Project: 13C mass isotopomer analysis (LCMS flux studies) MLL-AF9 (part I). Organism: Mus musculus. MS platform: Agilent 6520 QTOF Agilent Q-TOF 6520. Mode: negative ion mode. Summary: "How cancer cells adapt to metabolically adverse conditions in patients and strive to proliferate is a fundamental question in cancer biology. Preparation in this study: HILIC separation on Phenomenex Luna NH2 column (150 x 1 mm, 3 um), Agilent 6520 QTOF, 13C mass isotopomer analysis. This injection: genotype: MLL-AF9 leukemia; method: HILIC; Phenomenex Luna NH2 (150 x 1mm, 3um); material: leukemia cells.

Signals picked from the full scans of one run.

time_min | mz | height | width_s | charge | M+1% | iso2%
28.10 | 447.224 | 1.2e3 | 46 | - | - | -
28.12 | 719.173 | 4.7e3 | 39 | 1 | 59 | -
28.12 | 860.461 | 3.7e3 | 31 | - | - | -
28.12 | 791.182 | 2.2e3 | 7 | 1 | 46 | -
28.14 | 699.495 | 6.0e3 | 36 | - | - | -
28.14 | 543.141 | 4.1e3 | 10 | 1 | 50 | -
28.14 | 197.807 | 1.6e3 | 10 | - | - | -
28.15 | 793.178 | 2.5e3 | 68 | - | - | -
28.15 | 653.104 | 1.9e3 | 20 | - | - | -
28.17 | 837.117 | 1.5e3 | 26 | - | - | -
28.17 | 853.137 | 1.4e3 | 19 | - | - | -
28.19 | 854.536 | 1.2e3 | 49 | - | - | -
28.20 | 721.173 | 1.6e3 | 28 | - | - | -
28.22 | 466.127 | 3.4e3 | 13 | - | - | -
28.25 | 712.219 | 2.2e3 | 18 | - | - | -
28.25 | 162.836 | 1.5e3 | 24 | - | - | -
28.25 | 852.147 | 1.2e3 | 14 | - | - | -
28.27 | 593.155 | 4.6e3 | 26 | - | - | -
28.27 | 525.102 | 2.0e3 | 21 | - | - | -
28.27 | 271.097 | 1.9e3 | 15 | - | - | -
28.27 | 197.805 | 1.6e3 | 9 | - | - | -
28.27 | 634.483 | 1.3e3 | 63 | - | - | -
28.27 | 380.976 | 1.3e3 | 8 | - | - | -
28.29 | 853.146 | 1.2e3 | 12 | - | - | -
28.30 | 847.579 | 4.8e3 | 22 | - | - | -
28.30 | 791.194 | 3.1e3 | 15 | - | - | -
28.30 | 802.570 | 1.3e3 | 20 | - | - | -
28.30 | 232.923 | 1.3e3 | 42 | - | - | -
28.30 | 583.197 | 1.2e3 | 26 | - | - | -
28.32 | 734.218 | 3.3e3 | 22 | - | - | -
28.32 | 826.545 | 1.8e3 | 40 | - | - | -
28.32 | 852.160 | 1.4e3 | 8 | - | - | -
28.34 | 594.154 | 1.6e3 | 19 | - | - | -
28.35 | 872.573 | 4.2e3 | 43 | - | - | -
28.35 | 721.190 | 1.4e3 | 7 | - | - | -
28.35 | 330.977 | 1.3e3 | 16 | - | - | -
28.35 | 312.172 | 1.3e3 | 5 | - | - | -
28.37 | 249.974 | 1.5e3 | 175 | - | - | -
28.39 | 733.216 | 5.0e3 | 23 | - | - | -
28.39 | 879.557 | 1.7e3 | 38 | - | - | -
28.39 | 851.558 | 1.7e3 | 40 | - | - | -
28.39 | 517.274 | 1.4e3 | 9 | - | - | -
28.40 | 735.218 | 2.2e3 | 23 | - | - | -
28.42 | 662.223 | 3.1e3 | 28 | - | - | -
28.42 | 873.581 | 2.4e3 | 40 | - | - | -
28.42 | 227.200 | 1.5e3 | 61 | - | - | -
28.44 | 890.578 | 1.7e3 | 25 | - | - | -
28.44 | 720.212 | 1.6e3 | 7 | - | - | -
28.45 | 739.181 | 3.6e3 | 43 | 3 | 128 | -
28.45 | 463.143 | 3.6e3 | 29 | 1 | 44 | -
28.45 | 482.253 | 1.8e3 | 43 | - | - | -
28.45 | 817.182 | 1.3e3 | 30 | - | - | -
28.47 | 359.118 | 1.5e3 | 34 | - | - | -
28.47 | 801.135 | 1.4e3 | 45 | - | - | -
28.47 | 330.918 | 1.4e3 | 34 | - | - | -
28.49 | 740.184 | 2.4e3 | 36 | - | - | -
28.49 | 912.567 | 1.6e3 | 53 | - | - | -
28.50 | 664.198 | 2.4e3 | 20 | - | - | -
28.50 | 794.182 | 1.8e3 | 54 | - | - | -
28.50 | 844.586 | 1.8e3 | 10 | - | - | -
28.50 | 815.191 | 1.4e3 | 33 | - | - | -
28.50 | 583.198 | 1.4e3 | 6 | - | - | -
28.52 | 851.163 | 3.2e3 | 49 | - | - | -
28.52 | 197.806 | 1.6e3 | 75 | - | - | -
28.52 | 593.130 | 1.6e3 | 107 | - | - | -
28.52 | 329.286 | 1.2e3 | 28 | - | - | -
28.54 | 467.131 | 2.0e3 | 57 | - | - | -
28.54 | 795.184 | 1.6e3 | 47 | 1 | 41 | -
28.55 | 911.143 | 1.6e3 | 35 | - | - | -
28.55 | 501.259 | 1.2e3 | 15 | - | - | -
28.59 | 392.290 | 3.1e3 | 44 | - | - | -
28.59 | 911.565 | 2.7e3 | 55 | - | - | -
28.59 | 543.101 | 1.6e3 | 19 | - | - | -
28.59 | 259.920 | 1.3e3 | 66 | - | - | -
28.60 | 651.138 | 4.2e3 | 34 | 1 | 53 | -
28.60 | 847.596 | 3.7e3 | 6 | - | - | -
28.60 | 580.079 | 3.2e3 | 80 | - | - | -
28.60 | 326.034 | 2.4e3 | 94 | - | - | -
28.60 | 910.141 | 2.4e3 | 35 | - | - | -
28.62 | 653.125 | 1.7e3 | 10 | - | - | -
28.62 | 871.688 | 1.5e3 | 51 | - | - | -
28.64 | 907.140 | 4.4e3 | 36 | 1 | 80 | 90
28.64 | 581.074 | 3.9e3 | 76 | - | - | -
28.64 | 861.222 | 3.6e3 | 24 | 1 | 73 | 72
28.64 | 848.614 | 2.0e3 | 8 | - | - | -
28.64 | 517.144 | 2.0e3 | 8 | - | - | -
28.64 | 331.266 | 1.8e3 | 54 | - | - | -
28.64 | 257.924 | 1.7e3 | 72 | - | - | -
28.65 | 862.566 | 2.7e3 | 22 | - | - | -
28.65 | 852.171 | 1.5e3 | 27 | - | - | -
28.65 | 679.477 | 1.5e3 | 21 | - | - | -
28.65 | 807.235 | 1.4e3 | 29 | - | - | -
28.65 | 543.102 | 1.2e3 | 60 | - | - | -
28.65 | 389.121 | 1.2e3 | 25 | - | - | -
28.67 | 649.136 | 5.6e3 | 37 | 1 | 66 | -
28.67 | 774.529 | 4.7e3 | 72 | - | - | -
28.67 | 327.031 | 4.6e3 | 176 | - | - | -
28.67 | 330.917 | 1.9e3 | 25 | - | - | -
28.67 | 388.132 | 1.4e3 | 87 | - | - | -
28.67 | 121.030 | 1.4e3 | 67 | - | - | -
28.69 | 776.550 | 5.3e3 | 73 | - | - | -
28.69 | 844.588 | 1.8e3 | 10 | 1 | 52 | -
28.69 | 617.153 | 1.7e3 | 23 | - | - | -
28.69 | 771.534 | 1.5e3 | 31 | - | - | -
28.70 | 591.400 | 3.0e3 | 75 | 1 | 43 | -
28.70 | 875.567 | 2.3e3 | 57 | 1 | 50 | -
28.70 | 400.052 | 1.9e3 | 73 | - | - | -
28.70 | 772.195 | 1.5e3 | 31 | - | - | -
28.70 | 871.676 | 1.4e3 | 8 | - | - | -
28.70 | 606.457 | 1.3e3 | 108 | - | - | -
28.70 | 577.118 | 1.2e3 | 25 | - | - | -
28.72 | 747.519 | 4.9e3 | 69 | - | - | -
28.72 | 339.198 | 1.8e3 | 22 | - | - | -
28.72 | 567.211 | 1.6e3 | 38 | - | - | -
28.74 | 913.243 | 3.6e3 | 64 | 1 | 69 | 53
28.74 | 777.553 | 2.2e3 | 46 | - | - | -
28.74 | 653.110 | 1.6e3 | 29 | - | - | -
28.74 | 634.480 | 1.6e3 | 67 | - | - | -
28.74 | 329.284 | 1.4e3 | 20 | - | - | -
28.74 | 619.148 | 1.4e3 | 21 | - | - | -
28.74 | 932.494 | 1.3e3 | 31 | - | - | -
28.77 | 517.270 | 2.1e3 | 34 | - | - | -
28.77 | 312.907 | 1.2e3 | 47 | - | - | -
28.79 | 561.321 | 1.2e3 | 13 | - | - | -
28.80 | 345.084 | 3.2e3 | 60 | - | - | -
28.80 | 289.058 | 2.6e3 | 143 | - | - | -
28.80 | 778.557 | 2.2e3 | 160 | - | - | -
28.80 | 815.558 | 2.1e3 | 38 | 1 | 41 | -
28.80 | 516.153 | 1.3e3 | 76 | - | - | -
28.82 | 719.218 | 5.5e3 | 27 | 1 | 52 | -
28.82 | 293.176 | 2.8e3 | 119 | - | - | -
28.82 | 723.193 | 1.4e3 | 30 | - | - | -
28.84 | 931.993 | 1.4e3 | 39 | 1 | 70 | -
28.85 | 667.177 | 1.6e3 | 29 | - | - | -
28.87 | 339.195 | 1.9e3 | 21 | - | - | -
28.87 | 676.499 | 1.7e3 | 103 | - | - | -
28.87 | 830.439 | 1.4e3 | 10 | - | - | -
28.89 | 722.200 | 2.3e3 | 27 | - | - | -
28.89 | 274.051 | 1.8e3 | 60 | - | - | -
28.89 | 721.220 | 1.7e3 | 27 | - | - | -
28.89 | 306.075 | 1.3e3 | 48 | - | - | -
28.90 | 931.490 | 1.5e3 | 32 | - | - | -
28.90 | 347.088 | 1.4e3 | 85 | - | - | -
28.92 | 804.566 | 1.9e3 | 82 | - | - | -
28.94 | 661.198 | 2.1e3 | 35 | 1 | 47 | -
28.97 | 673.250 | 3.7e3 | 24 | - | - | -
28.99 | 772.536 | 4.2e3 | 61 | 1 | 51 | -
28.99 | 446.234 | 2.2e3 | 60 | - | - | -
28.99 | 330.921 | 1.7e3 | 7 | - | - | -
28.99 | 248.043 | 1.2e3 | 28 | - | - | -
29.00 | 261.055 | 1.7e3 | 76 | - | - | -
29.00 | 677.494 | 1.4e3 | 50 | - | - | -
29.00 | 830.952 | 1.2e3 | 35 | - | - | -
29.02 | 345.088 | 2.8e3 | 5 | - | - | -
29.02 | 674.252 | 2.1e3 | 26 | 1 | 54 | -
29.02 | 659.499 | 1.7e3 | 130 | - | - | -
29.02 | 329.091 | 1.6e3 | 56 | - | - | -
29.02 | 479.176 | 1.5e3 | 15 | - | - | -
29.02 | 646.452 | 1.4e3 | 47 | - | - | -
29.04 | 417.321 | 4.1e3 | 19 | - | - | -
29.04 | 617.418 | 3.9e3 | 64 | 1 | 51 | -
29.04 | 395.274 | 3.7e3 | 21 | - | - | -
29.04 | 330.079 | 1.6e3 | 65 | - | - | -
29.04 | 705.491 | 1.5e3 | 41 | - | - | -
29.04 | 845.612 | 1.5e3 | 13 | - | - | -
29.04 | 811.962 | 1.3e3 | 25 | 1 | 57 | -
29.04 | 1045.209 | 1.2e3 | 60 | - | - | -
29.05 | 855.276 | 3.7e3 | 30 | - | - | -
29.05 | 698.493 | 1.9e3 | 48 | - | - | -
29.05 | 846.628 | 1.6e3 | 29 | - | - | -
29.05 | 195.809 | 1.2e3 | 103 | - | - | -
29.07 | 345.083 | 3.0e3 | 16 | - | - | -
29.07 | 394.280 | 2.0e3 | 22 | - | - | -
29.07 | 921.192 | 1.9e3 | 54 | 1 | 82 | -
29.07 | 771.538 | 1.9e3 | 111 | - | - | -
29.07 | 802.569 | 1.8e3 | 35 | - | - | -
29.07 | 829.950 | 1.3e3 | 28 | - | - | -
29.07 | 1047.213 | 1.3e3 | 50 | - | - | -
29.09 | 605.453 | 2.8e3 | 96 | - | - | -
29.09 | 981.152 | 1.3e3 | 60 | - | - | -
29.10 | 578.504 | 6.1e3 | 143 | 1 | 35 | -
29.10 | 580.513 | 2.8e3 | 132 | - | - | -
29.10 | 856.280 | 2.0e3 | 27 | - | - | -
29.10 | 208.934 | 1.5e3 | 42 | - | - | -
29.14 | 679.477 | 2.2e3 | 74 | - | - | -
29.14 | 846.636 | 1.5e3 | 36 | - | - | -
29.14 | 779.546 | 1.2e3 | 46 | - | - | -
29.15 | 831.160 | 1.3e3 | 9 | - | - | -
29.17 | 633.478 | 3.4e3 | 151 | - | - | -
29.19 | 1027.197 | 4.8e3 | 51 | - | - | -
29.19 | 769.194 | 4.2e3 | 54 | - | - | -
29.19 | 680.472 | 1.9e3 | 93 | - | - | -
29.20 | 466.124 | 2.9e3 | 16 | - | - | -
29.20 | 862.618 | 1.8e3 | 13 | - | - | -
29.20 | 582.519 | 1.7e3 | 122 | - | - | -
29.20 | 227.200 | 1.3e3 | 40 | - | - | -
29.22 | 465.164 | 5.0e3 | 5 | - | - | -
29.24 | 1029.196 | 4.8e3 | 49 | 1 | 57 | -
29.24 | 769.535 | 4.0e3 | 198 | - | - | -
29.24 | 1028.199 | 3.9e3 | 51 | - | - | -
